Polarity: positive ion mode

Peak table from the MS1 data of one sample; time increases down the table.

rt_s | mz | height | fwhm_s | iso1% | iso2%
83 | 231.907 | 4.8e3 | 3 | - | -
84 | 236.995 | 3.9e3 | 3 | - | -
85 | 322.054 | 5.9e3 | 9 | - | -
85 | 257.975 | 5.6e3 | 5 | - | -
86 | 218.974 | 3.6e3 | 3 | - | -
87 | 368.049 | 4.2e3 | 6 | - | -
88 | 306.081 | 2.2e4 | 7 | - | -
88 | 574.161 | 2.4e4 | 5 | 25 | 5
88 | 154.021 | 9.6e3 | 7 | - | -
88 | 135.030 | 7.9e3 | 6 | - | -
88 | 205.021 | 7.4e3 | 7 | 23 | 16
88 | 284.099 | 2.6e4 | 6 | 12 | -
88 | 621.119 | 1.2e4 | 5 | 37 | -
88 | 153.059 | 8.2e3 | 7 | - | -
88 | 216.020 | 5.5e3 | 4 | - | -
88 | 556.143 | 3.8e3 | 4 | 52 | -
88 | 355.069 | 3.7e3 | 6 | - | -
89 | 371.050 | 2.3e4 | 7 | - | -
89 | 193.003 | 1.3e4 | 7 | - | -
89 | 222.040 | 9.5e3 | 6 | 20 | -
89 | 388.041 | 8.0e3 | 7 | 18 | -
89 | 482.997 | 7.4e3 | 7 | 24 | -
89 | 423.013 | 4.2e3 | 7 | - | -
89 | 673.083 | 3.7e3 | 5 | 33 | -
89 | 119.035 | 2.2e4 | 7 | - | -
89 | 159.027 | 2.0e4 | 7 | - | -
89 | 638.111 | 1.4e4 | 5 | 23 | 7
89 | 269.089 | 1.3e4 | 5 | 12 | -
89 | 422.103 | 1.2e4 | 4 | 38 | -
89 | 412.077 | 1.1e4 | 7 | 30 | -
89 | 370.029 | 9.1e3 | 7 | - | -
89 | 429.066 | 9.0e3 | 7 | 19 | -
89 | 237.989 | 8.9e3 | 6 | - | -
89 | 229.152 | 7.6e3 | 6 | 13 | -
89 | 337.063 | 7.5e3 | 7 | - | -
89 | 255.945 | 6.6e3 | 3 | - | -
89 | 429.605 | 4.2e3 | 4 | 14 | -
89 | 369.012 | 5.3e3 | 7 | - | -
89 | 499.988 | 3.6e3 | 5 | - | -
90 | 309.042 | 8.1e3 | 10 | - | -
90 | 293.074 | 5.9e3 | 9 | - | -
90 | 372.055 | 3.9e3 | 7 | - | -
91 | 308.046 | 1.2e4 | 10 | - | -
91 | 88.953 | 2.6e4 | 2 | - | -
91 | 141.000 | 2.1e4 | 2 | - | -
91 | 198.940 | 1.5e4 | 2 | - | -
91 | 77.038 | 1.5e4 | 2 | - | -
91 | 318.878 | 1.3e4 | 2 | - | -
91 | 163.027 | 1.3e4 | 2 | - | -
91 | 88.021 | 1.1e4 | 1 | - | -
91 | 288.064 | 1.0e4 | 2 | - | -
91 | 231.907 | 1.0e4 | 6 | - | -
91 | 299.042 | 9.9e3 | 2 | - | -
91 | 100.111 | 9.0e3 | 1 | - | -
91 | 280.094 | 7.3e3 | 3 | - | -
91 | 601.092 | 6.8e3 | 2 | - | -
91 | 467.018 | 3.9e3 | 4 | - | -
91 | 216.951 | 3.5e3 | 3 | - | -
92 | 236.999 | 4.1e3 | 5 | - | -
94 | 220.023 | 5.3e3 | 5 | - | -
94 | 158.027 | 3.0e4 | 287 | - | -
95 | 145.001 | 3.6e3 | 5 | - | -
95 | 185.115 | 5.7e3 | 5 | - | -
96 | 257.975 | 6.2e3 | 6 | - | -
98 | 236.995 | 3.9e3 | 3 | - | -
98 | 255.010 | 3.5e3 | 3 | - | -
99 | 195.966 | 5.0e3 | 7 | - | -
99 | 195.961 | 5.0e3 | 9 | - | -
100 | 241.979 | 3.5e3 | 7 | - | -
100 | 236.999 | 3.9e3 | 5 | - | -
101 | 255.942 | 8.4e3 | 5 | - | -
101 | 289.927 | 3.9e3 | 24 | - | -
102 | 272.933 | 5.0e3 | 18 | - | -
103 | 236.070 | 2.7e4 | 19 | - | -
103 | 220.023 | 7.3e3 | 7 | - | -
103 | 218.974 | 4.2e3 | 3 | - | -
103 | 218.151 | 1.1e4 | 22 | 13 | -
103 | 79.018 | 8.0e3 | 51 | - | -
104 | 185.559 | 3.8e3 | 51 | - | -
104 | 203.034 | 1.1e4 | 22 | - | -
104 | 255.944 | 9.2e3 | 18 | - | -
104 | 128.019 | 2.3e4 | 53 | - | -
104 | 160.987 | 1.5e4 | 25 | - | -
104 | 118.122 | 1.0e4 | 25 | - | -
104 | 187.056 | 6.1e3 | 50 | - | -
104 | 162.007 | 4.8e3 | 51 | - | -
105 | 273.955 | 1.4e4 | 45 | - | -
105 | 334.027 | 1.1e4 | 3 | 30 | -
106 | 112.050 | 1.2e4 | 3 | - | -
106 | 257.979 | 7.0e3 | 6 | - | -
106 | 629.098 | 4.6e3 | 3 | - | -
106 | 130.015 | 3.9e3 | 13 | - | -
106 | 518.056 | 3.6e3 | 3 | - | -
106 | 262.163 | 7.4e3 | 5 | - | -
106 | 293.073 | 4.9e3 | 4 | - | -
106 | 134.117 | 1.3e4 | 8 | 7 | -
107 | 275.073 | 1.3e4 | 3 | - | -
107 | 247.163 | 4.3e3 | 4 | 17 | -
107 | 220.023 | 7.0e3 | 3 | - | -
107 | 231.907 | 5.1e3 | 7 | - | -
